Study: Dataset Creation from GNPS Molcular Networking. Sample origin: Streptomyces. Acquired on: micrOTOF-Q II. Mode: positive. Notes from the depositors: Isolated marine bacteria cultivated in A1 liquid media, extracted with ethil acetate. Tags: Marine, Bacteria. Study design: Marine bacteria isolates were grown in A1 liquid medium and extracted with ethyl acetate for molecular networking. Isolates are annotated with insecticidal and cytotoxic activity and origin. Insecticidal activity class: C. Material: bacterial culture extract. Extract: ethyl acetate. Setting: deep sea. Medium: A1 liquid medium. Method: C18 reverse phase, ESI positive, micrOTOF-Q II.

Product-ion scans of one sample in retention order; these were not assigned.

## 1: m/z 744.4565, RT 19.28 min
Ion m/z,Rel. Int.
105.0690,48
269.1464,6
313.1794,5
359.2192,5
361.2303,15
405.2964,64
406.2991,18
727.4208,38
728.4297,18
744.4511,100

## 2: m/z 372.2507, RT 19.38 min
Ion m/z,Rel. Int.
105.0653,21
107.0818,27
109.0957,14
120.0433,16
337.2523,16
354.2028,22
355.2578,28
356.2217,14
370.2316,23
372.2477,100

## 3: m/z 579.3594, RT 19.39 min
Ion m/z,Rel. Int.
91.0487,6
103.0534,6
105.0682,100
106.0717,9
121.0664,15
133.0882,6
269.1555,6
445.2717,5
475.2314,5
577.2828,5

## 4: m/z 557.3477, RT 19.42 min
Ion m/z,Rel. Int.
103.0524,10
105.0691,100
106.0697,13
119.0749,7
121.0616,27
269.1543,16
321.0869,7
353.2124,6
423.3249,7
456.2376,12

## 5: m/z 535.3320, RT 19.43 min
Ion m/z,Rel. Int.
103.0514,6
105.0682,100
106.0747,5
107.0664,3
121.0620,18
122.0611,4
133.0932,4
269.1524,6
533.3801,20

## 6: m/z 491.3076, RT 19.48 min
Ion m/z,Rel. Int.
103.0557,4
105.0673,100
106.0731,10
119.0779,6
121.0620,14
269.1543,7
313.1782,3
489.2196,7
489.3491,20

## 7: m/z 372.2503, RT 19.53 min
Ion m/z,Rel. Int.
105.0689,39
106.0655,19
107.0842,52
120.0537,18
132.0480,16
338.2028,16
352.2158,20
354.2161,56
355.2647,100
356.2512,37

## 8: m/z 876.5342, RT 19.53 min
Ion m/z,Rel. Int.
105.0712,100
106.0741,20
121.0643,37
133.0818,18
332.1931,21
390.2646,63
423.3077,43
489.2852,26
860.4987,99
861.5037,55

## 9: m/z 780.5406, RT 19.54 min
Ion m/z,Rel. Int.
132.0434,5
150.0548,8
354.2397,3
372.2515,12
373.2510,5
390.2619,100
391.2670,45
392.2730,7

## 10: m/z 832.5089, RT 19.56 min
Ion m/z,Rel. Int.
105.0682,59
106.0706,9
121.0584,12
133.0858,8
390.2654,8
405.2822,9
815.4709,21
816.4836,39
817.4788,10
832.5068,100

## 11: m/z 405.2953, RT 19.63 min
Ion m/z,Rel. Int.
105.0688,4
119.0882,4
353.2411,10
354.2458,5
355.2607,27
369.2662,4
371.2589,7
373.2738,15
403.2756,22
405.2936,100

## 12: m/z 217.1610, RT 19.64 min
Ion m/z,Rel. Int.
91.0456,52
95.0809,60
104.0911,22
105.0654,100
107.0839,35
109.0923,32
115.0509,52
116.0606,23
117.0655,31
119.0777,35

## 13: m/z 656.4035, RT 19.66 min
Ion m/z,Rel. Int.
105.0684,72
121.0631,29
133.0871,7
269.1528,15
313.1788,7
535.3134,18
639.3696,100
640.3773,41
641.3796,11
656.4006,95

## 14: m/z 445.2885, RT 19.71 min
Ion m/z,Rel. Int.
105.0663,2
311.0341,6
316.2332,3
326.2112,30
327.2139,6
343.2616,5
344.2599,2
383.2934,2
443.2647,4
445.2905,100

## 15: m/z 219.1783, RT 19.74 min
Ion m/z,Rel. Int.
91.0500,73
95.0798,65
105.0711,100
107.0873,42
109.0946,36
115.0545,49
117.0662,28
119.0822,29
129.0678,66
133.0995,32

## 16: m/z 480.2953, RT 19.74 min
Ion m/z,Rel. Int.
103.0527,13
105.0669,97
121.0589,27
269.1539,23
303.1084,8
359.2059,100
360.2124,10
463.2528,22
464.2704,18
478.3364,8

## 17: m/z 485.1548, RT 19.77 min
Ion m/z,Rel. Int.
105.0666,19
287.1238,18
323.2790,14
391.3453,14
450.2475,15
466.2891,22
467.1292,18
467.2977,27
468.2685,21
485.1562,100

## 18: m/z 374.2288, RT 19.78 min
Ion m/z,Rel. Int.
105.0685,14
107.0812,11
109.0988,6
119.0819,6
120.0417,7
256.1702,8
338.2097,6
355.2600,59
356.2541,16
374.2313,100

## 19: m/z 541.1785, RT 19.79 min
Ion m/z,Rel. Int.
101.0545,25
102.0612,4
119.0819,5
279.1087,4
398.2222,4
416.2249,4
523.1500,5
525.3448,4
539.1874,7
541.1782,100

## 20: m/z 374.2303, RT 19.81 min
Ion m/z,Rel. Int.
95.0798,5
105.0695,17
109.0965,8
119.0814,9
120.0414,9
121.0978,7
338.2138,9
355.2610,31
356.2317,16
374.2323,100

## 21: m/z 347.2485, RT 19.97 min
Ion m/z,Rel. Int.
95.0825,43
105.0674,100
107.0844,26
119.0866,26
269.2312,16
311.2083,13
312.1619,14
328.1021,19
329.2793,13
345.2057,18

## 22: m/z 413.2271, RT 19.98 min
Ion m/z,Rel. Int.
91.0493,22
93.0659,39
95.0861,22
105.0628,33
107.0870,22
261.1816,100
343.2574,52
347.0423,21
361.2776,95
413.2309,68

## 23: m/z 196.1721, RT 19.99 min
Ion m/z,Rel. Int.
95.0749,28
96.0803,46
99.0512,30
100.0679,27
105.0685,32
107.0589,59
109.0719,24
111.0401,100
115.0632,27
123.1120,27

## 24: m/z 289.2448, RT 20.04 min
Ion m/z,Rel. Int.
91.0527,38
93.0651,66
97.0589,26
105.0648,77
107.0805,94
109.0624,26
115.0570,44
119.0839,32
135.1186,39
270.1490,100

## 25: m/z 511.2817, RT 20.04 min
Ion m/z,Rel. Int.
100.0373,23
374.1977,22
392.2168,27
402.2127,23
420.2245,58
438.2291,51
476.2582,23
493.2800,44
494.2661,23
511.2806,100

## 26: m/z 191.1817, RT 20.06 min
Ion m/z,Rel. Int.
91.0479,77
93.0669,59
103.0476,14
104.0547,13
105.0663,100
106.0683,15
107.0812,44
119.0571,18
130.0633,13
133.0957,15

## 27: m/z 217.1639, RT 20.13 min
Ion m/z,Rel. Int.
91.0507,35
103.0505,37
104.0527,27
105.0686,100
107.0816,19
109.0916,17
115.0538,27
117.0653,38
119.0848,35
121.0903,16

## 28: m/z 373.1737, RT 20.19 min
Ion m/z,Rel. Int.
105.0739,20
123.1138,20
258.1134,21
311.1239,20
329.1462,100
335.2446,20
339.1100,32
353.2419,20
371.1381,25
373.1737,44

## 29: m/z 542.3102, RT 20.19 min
Ion m/z,Rel. Int.
107.0816,9
339.2657,10
459.3438,9
460.3383,11
464.2798,100
465.2797,38
466.2826,9
506.2726,17
524.2782,11
540.2828,12

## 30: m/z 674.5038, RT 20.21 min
Ion m/z,Rel. Int.
117.0944,10
287.1150,8
291.2132,14
347.2585,19
349.2509,20
407.3114,8
425.3048,7
657.4819,40
658.4792,11
674.5057,100

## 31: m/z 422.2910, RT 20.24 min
Ion m/z,Rel. Int.
105.0674,100
107.0872,58
268.0915,38
298.1764,34
327.2427,47
364.9862,58
403.2585,45
404.2300,40
406.1948,32
420.2804,56

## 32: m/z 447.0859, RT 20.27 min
Ion m/z,Rel. Int.
337.0629,2
351.0779,3
352.0842,3
367.1075,5
385.0670,4
387.2505,2
400.0900,10
401.0880,4
445.2884,13
447.0838,100

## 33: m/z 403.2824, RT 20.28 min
Ion m/z,Rel. Int.
105.0659,4
109.0916,2
132.0423,11
150.0582,3
354.2401,10
372.2512,10
373.2614,2
384.2640,3
401.2616,12
403.2787,100

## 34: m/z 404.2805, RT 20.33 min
Ion m/z,Rel. Int.
105.0668,48
107.0837,17
119.0742,17
132.0424,75
133.0972,15
150.0529,42
354.2393,85
372.2524,79
373.2625,16
404.2816,100

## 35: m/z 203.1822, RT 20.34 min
Ion m/z,Rel. Int.
91.0473,39
95.0864,32
99.0992,14
105.0707,100
107.0842,54
109.1047,53
129.0650,20
131.0844,39
132.0369,17
156.0859,19

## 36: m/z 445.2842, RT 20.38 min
Ion m/z,Rel. Int.
105.0651,17
107.0815,19
121.0922,17
272.1158,18
326.2110,100
367.1052,25
385.0782,25
400.0859,17
427.2667,32
443.2658,59

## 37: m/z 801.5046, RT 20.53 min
Ion m/z,Rel. Int.
390.2630,10
391.2647,3
412.2446,100
413.2494,56
414.2507,9
453.2675,17
454.2639,8

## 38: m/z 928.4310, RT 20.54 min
Ion m/z,Rel. Int.
372.2434,4
390.2589,100
391.2646,53
392.2621,12
539.1553,9
540.1770,26
541.1697,31
542.1652,10
542.3500,3

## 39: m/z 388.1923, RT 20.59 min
Ion m/z,Rel. Int.
95.0815,86
105.0683,38
107.0844,37
109.1001,76
120.0431,100
121.0990,34
123.1145,51
138.0535,59
150.0542,84
372.2531,45

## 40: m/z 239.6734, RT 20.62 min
Ion m/z,Rel. Int.
95.0835,14
104.0465,100
105.0586,68
106.0641,88
118.0642,18
119.0739,17
134.0974,14
218.1276,41

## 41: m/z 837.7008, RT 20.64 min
Ion m/z,Rel. Int.
365.3181,6
366.3246,6
383.3273,47
384.3340,27
390.2644,33
391.2618,5
401.3391,100
402.3454,75
403.3442,15
481.1574,6

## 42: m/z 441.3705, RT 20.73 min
Ion m/z,Rel. Int.
95.0768,47
105.0710,79
107.0729,67
145.0938,41
368.3041,100
386.3163,87
387.3158,42
407.3166,44
423.3735,47
425.1499,44

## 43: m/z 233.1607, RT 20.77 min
Ion m/z,Rel. Int.
91.0483,16
95.0804,13
103.0538,15
105.0690,35
115.0528,20
117.0629,19
128.0601,31
129.0682,100
130.0705,27
143.0782,12

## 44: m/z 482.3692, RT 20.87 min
Ion m/z,Rel. Int.
286.3105,61
291.2257,25
299.0753,27
437.2630,24
463.1373,62
464.1244,28
465.3395,55
467.1838,22
479.3152,60
480.3177,100

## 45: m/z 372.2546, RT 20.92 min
Ion m/z,Rel. Int.
95.0780,4
105.0658,5
119.0819,4
133.0980,4
283.2621,100
284.2648,23
285.2611,5
352.2196,8
354.2356,12
370.2352,5

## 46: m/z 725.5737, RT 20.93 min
Ion m/z,Rel. Int.
255.2132,19
273.2196,14
327.2686,30
328.2636,8
345.2780,100
346.2795,36
361.2283,6
363.2863,31
364.2904,12
725.5686,5

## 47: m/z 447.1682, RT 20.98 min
Ion m/z,Rel. Int.
105.0679,7
120.0456,7
257.0902,7
296.0651,7
345.2724,34
346.2720,8
385.3152,16
431.3439,8
445.3037,12
447.1698,100

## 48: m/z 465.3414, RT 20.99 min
Ion m/z,Rel. Int.
97.0615,48
107.0857,100
132.0495,52
276.0983,53
320.1728,43
321.2638,44
325.2652,47
345.2466,53
414.2222,47
463.3310,99

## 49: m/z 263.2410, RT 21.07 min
Ion m/z,Rel. Int.
91.0502,32
93.0642,100
95.0864,57
105.0673,74
107.0789,70
115.0496,38
119.0932,34
135.1207,40
205.1978,36
261.1807,33

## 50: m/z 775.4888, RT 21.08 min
Ion m/z,Rel. Int.
105.0669,17
132.0464,34
321.2368,22
370.2326,100
371.2304,22
388.2475,82
389.2467,45
390.2539,47
605.5657,29
606.5667,25

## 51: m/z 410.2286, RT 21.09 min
Ion m/z,Rel. Int.
96.0430,45
105.0689,63
107.0868,64
109.0930,100
285.1253,44
289.0900,52
315.2158,42
364.0980,51
374.2243,48
408.3106,97

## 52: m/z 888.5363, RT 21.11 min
Ion m/z,Rel. Int.
309.1133,46
311.1147,13
365.3178,100
366.3127,23
383.3303,89
384.3333,47
385.3289,16
454.3980,68
873.7349,23
874.6990,22

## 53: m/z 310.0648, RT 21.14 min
Ion m/z,Rel. Int.
250.0515,17
251.0424,9
268.0479,56
269.0527,11
278.0402,23
295.1790,6
296.0508,100
297.0477,19
298.0373,9
310.0662,9

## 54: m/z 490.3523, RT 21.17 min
Ion m/z,Rel. Int.
95.0765,45
107.0833,100
123.1110,40
132.0482,45
289.2115,39
338.2140,44
352.0826,63
355.1133,51
454.2885,58
488.3344,78

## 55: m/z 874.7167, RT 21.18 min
Ion m/z,Rel. Int.
349.2847,42
367.3019,77
368.3057,62
385.3072,55
386.3074,91
407.3267,39
425.3222,64
439.3627,100
447.3076,79
859.6969,40

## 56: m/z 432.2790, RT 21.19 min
Ion m/z,Rel. Int.
132.0476,40
150.0623,38
296.3028,100
297.2893,33
339.2558,63
354.2389,42
372.2575,74
414.2924,55
416.3298,31
430.2749,52

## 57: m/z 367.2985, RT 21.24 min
Ion m/z,Rel. Int.
91.0470,12
95.0831,14
105.0619,21
307.2926,10
312.3106,9
349.2899,15
350.1666,13
350.2893,16
352.1860,21
365.2716,100

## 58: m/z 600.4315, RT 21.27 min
Ion m/z,Rel. Int.
101.0562,100
105.0631,9
123.0896,9
383.3188,18
565.3188,10
568.2410,9
583.4063,22
584.3348,10
585.4328,9
598.3784,9

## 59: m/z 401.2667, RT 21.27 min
Ion m/z,Rel. Int.
95.0771,2
119.0817,2
131.0834,2
132.0453,2
331.3041,2
347.2961,2
349.3095,4
367.2993,4
383.2457,2
401.2662,100

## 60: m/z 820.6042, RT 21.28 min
Ion m/z,Rel. Int.
310.1327,52
328.1780,38
399.2625,42
401.2721,82
423.3082,50
437.2945,38
445.2786,53
805.2761,48
805.5439,94
820.6089,100

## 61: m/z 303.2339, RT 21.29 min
Ion m/z,Rel. Int.
95.0491,100
96.0460,34
104.9495,15
111.1136,29
120.0402,19
121.0676,17
127.0696,15
285.1541,17
288.1140,25
290.0109,23

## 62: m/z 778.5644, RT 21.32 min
Ion m/z,Rel. Int.
272.1302,50
391.2458,53
401.2630,53
418.1358,57
419.2811,96
422.3044,61
445.2900,50
605.5474,70
606.5695,57
761.5326,100

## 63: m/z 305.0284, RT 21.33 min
Ion m/z,Rel. Int.
95.0753,10
96.0506,5
119.8644,3
171.0277,3
257.0326,3
268.2172,3
288.1813,3
290.0078,12
300.1870,3
305.0300,100

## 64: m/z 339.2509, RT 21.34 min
Ion m/z,Rel. Int.
95.0785,32
109.0572,33
119.0840,33
141.1288,34
210.1475,33
257.2339,38
259.1132,47
298.1439,38
303.2235,100
337.2123,47

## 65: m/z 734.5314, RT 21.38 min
Ion m/z,Rel. Int.
354.2472,31
363.2086,85
364.2097,28
372.2668,37
390.2487,32
393.2293,25
717.5007,90
718.5048,41
731.3338,26
732.5414,100

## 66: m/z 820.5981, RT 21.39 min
Ion m/z,Rel. Int.
363.2054,30
372.2588,21
385.2160,16
401.2721,16
405.2916,16
421.2794,29
437.1671,43
481.1607,100
507.2593,16
820.6000,45

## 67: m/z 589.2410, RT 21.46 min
Ion m/z,Rel. Int.
94.0608,31
107.0495,32
473.2412,68
474.2459,83
475.2480,38
491.2578,68
492.2594,79
509.2557,100
523.2256,32
572.2301,31

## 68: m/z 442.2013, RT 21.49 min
Ion m/z,Rel. Int.
105.0656,5
261.2018,5
283.2607,8
310.2129,5
313.2136,5
355.1536,5
410.1843,6
421.1505,6
440.2070,5
442.1988,100

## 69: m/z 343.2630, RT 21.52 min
Ion m/z,Rel. Int.
91.0499,18
105.0713,50
107.0873,27
109.0696,40
267.1868,21
285.1035,23
289.2381,21
291.2381,25
313.0988,100
325.2395,25

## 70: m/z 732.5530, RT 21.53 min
Ion m/z,Rel. Int.
291.2167,57
349.2596,63
401.2746,23
405.2898,37
714.2450,22
715.5156,100
716.5004,30
717.5209,25
730.3389,27
730.4965,24

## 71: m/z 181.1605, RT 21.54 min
Ion m/z,Rel. Int.
91.0350,40
92.0527,41
97.0236,44
99.0354,41
104.0588,42
108.0407,35
109.0978,100
121.0679,39
154.0583,45
155.0633,38

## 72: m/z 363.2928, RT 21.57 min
Ion m/z,Rel. Int.
105.0627,25
119.0806,19
131.0829,15
311.2171,17
314.1799,53
319.2460,15
332.1870,33
345.1210,13
345.2719,13
361.2372,100

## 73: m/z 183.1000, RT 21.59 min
Ion m/z,Rel. Int.
97.0513,60
105.0426,59
108.0514,49
109.0877,83
111.0528,100
113.0701,69
117.0667,45
121.1043,91
137.0524,49
163.1076,51

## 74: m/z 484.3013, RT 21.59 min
Ion m/z,Rel. Int.
91.0499,9
95.0856,9
279.1826,8
280.1721,8
370.1109,8
413.1115,9
465.2545,10
468.3078,12
482.2887,10
484.2964,100

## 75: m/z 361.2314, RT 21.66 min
Ion m/z,Rel. Int.
105.0650,3
107.0844,2
109.0928,1
120.0413,1
147.1174,1
269.2215,1
345.2761,2
358.3705,2
359.3695,16
361.2339,100

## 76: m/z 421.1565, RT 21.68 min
Ion m/z,Rel. Int.
105.0689,3
117.0710,4
295.1057,3
318.2729,3
332.1708,3
369.2780,5
393.1539,3
403.2740,5
419.2733,29
421.1577,100

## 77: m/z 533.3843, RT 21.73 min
Ion m/z,Rel. Int.
311.2127,3
367.0847,2
380.2216,2
398.2194,2
435.3620,13
436.3622,8
516.3003,3
531.1393,5
531.3570,4
533.3808,100

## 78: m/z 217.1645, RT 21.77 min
Ion m/z,Rel. Int.
91.0494,33
103.0502,21
105.0693,58
115.0522,40
116.0607,56
119.0468,31
129.0688,30
131.0822,51
144.0570,18
159.0806,100

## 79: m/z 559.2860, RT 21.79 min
Ion m/z,Rel. Int.
107.0855,3
119.0804,2
347.2700,3
359.3169,2
377.3349,3
504.3428,2
541.3140,2
556.3574,4
557.3755,3
559.2862,100

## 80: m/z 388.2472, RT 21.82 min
Ion m/z,Rel. Int.
105.0647,27
107.0851,16
132.0426,58
150.0558,19
298.1799,58
324.3240,14
325.3268,52
370.2370,56
371.2422,16
388.2478,100

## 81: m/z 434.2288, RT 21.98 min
Ion m/z,Rel. Int.
93.0665,2
95.0782,2
107.0763,2
291.2007,2
312.1563,2
324.2587,1
371.2476,2
418.2818,2
432.3181,3
434.2308,100

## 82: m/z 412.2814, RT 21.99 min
Ion m/z,Rel. Int.
104.0490,18
105.0681,8
107.0790,8
132.0402,9
272.1638,7
290.1740,26
291.1768,5
394.2733,6
410.2340,10
412.2852,100

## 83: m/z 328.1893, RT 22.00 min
Ion m/z,Rel. Int.
91.0509,11
95.0868,6
105.0704,10
121.1145,5
127.0463,5
132.0832,5
258.1570,6
311.1728,5
326.3760,100
328.1922,13

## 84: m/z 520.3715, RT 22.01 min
Ion m/z,Rel. Int.
105.0641,53
146.0639,29
270.0766,68
281.2548,63
288.0887,100
344.0755,43
400.1837,58
426.3211,33
427.2905,30
518.4103,60

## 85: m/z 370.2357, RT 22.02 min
Ion m/z,Rel. Int.
324.3241,100
325.3309,16

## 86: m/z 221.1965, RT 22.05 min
Ion m/z,Rel. Int.
97.0660,48
103.0504,42
105.0675,100
106.0819,29
107.0814,28
116.0545,44
119.0841,33
129.0634,28
134.0705,28
155.0577,31

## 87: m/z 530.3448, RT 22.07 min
Ion m/z,Rel. Int.
111.1120,4
121.0609,5
311.2152,4
411.2910,6
435.3706,25
436.3614,8
475.3018,4
512.3102,7
528.3170,6
530.3417,100

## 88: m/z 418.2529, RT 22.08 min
Ion m/z,Rel. Int.
91.0569,22
99.0438,31
105.0666,28
107.0814,100
135.1129,36
302.1001,47
381.3208,45
399.3025,22
401.2439,34
416.2707,49

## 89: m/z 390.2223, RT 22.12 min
Ion m/z,Rel. Int.
91.0480,10
104.0461,9
107.0838,15
120.0387,11
132.0414,100
150.0552,27
336.1926,24
354.2055,50
372.2173,63
373.2194,19

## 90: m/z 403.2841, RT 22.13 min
Ion m/z,Rel. Int.
95.0814,2
105.0672,2
120.0396,2
132.0412,3
345.2360,5
354.2368,6
372.2529,31
373.2487,6
401.2536,4
403.2803,100

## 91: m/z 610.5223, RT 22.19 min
Ion m/z,Rel. Int.
98.0933,9
121.1014,2
267.1317,2
341.0828,2
341.2015,2
380.3297,45
381.3354,11
473.2367,2
592.3810,2
610.5195,100

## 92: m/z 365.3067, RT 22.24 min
Ion m/z,Rel. Int.
95.0779,81
105.0668,71
107.0905,100
109.0781,73
119.0841,45
133.0975,69
269.2153,50
329.2784,45
347.3012,48
363.2765,44

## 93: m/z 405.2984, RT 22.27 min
Ion m/z,Rel. Int.
105.0627,2
278.1387,1
279.1976,2
354.2273,1
372.2564,4
403.2797,43
405.2966,100

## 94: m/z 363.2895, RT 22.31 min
Ion m/z,Rel. Int.
105.0597,39
107.0823,30
109.0942,35
119.0887,53
123.1097,34
282.1555,76
314.1771,100
332.1884,53
335.1728,53
347.2838,38

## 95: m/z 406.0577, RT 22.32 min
Ion m/z,Rel. Int.
103.0513,13
105.0680,80
107.0803,4
123.1154,4
132.0439,5
255.9919,25
278.1352,18
283.9956,7
403.2830,17
404.2852,100

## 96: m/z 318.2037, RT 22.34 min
Ion m/z,Rel. Int.
104.0489,88
105.0542,14
106.0787,9
115.0561,10
132.0425,100
150.0535,90
151.0569,9
286.1795,32
287.1884,10
316.1107,20

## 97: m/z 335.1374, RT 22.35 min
Ion m/z,Rel. Int.
91.0456,10
105.0705,13
106.0719,18
117.0639,10
130.0631,18
146.0360,20
147.0190,11
298.0652,10
319.2126,8
335.1400,100

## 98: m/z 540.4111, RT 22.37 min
Ion m/z,Rel. Int.
157.1247,69
292.0572,45
367.2498,45
393.2928,44
399.1176,53
403.2528,48
481.2837,42
522.3033,53
523.3563,100
538.2745,44

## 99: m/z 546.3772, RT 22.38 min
Ion m/z,Rel. Int.
105.0641,45
133.0997,47
259.0871,45
336.1629,57
395.2345,52
415.2452,78
528.2406,53
529.3008,54
544.2968,76
546.3824,100

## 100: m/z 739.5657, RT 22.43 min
Ion m/z,Rel. Int.
109.0973,46
323.0865,44
336.1430,42
397.3144,100
403.2796,45
412.0948,52
469.2813,43
551.5018,95
736.5051,84
737.2844,76
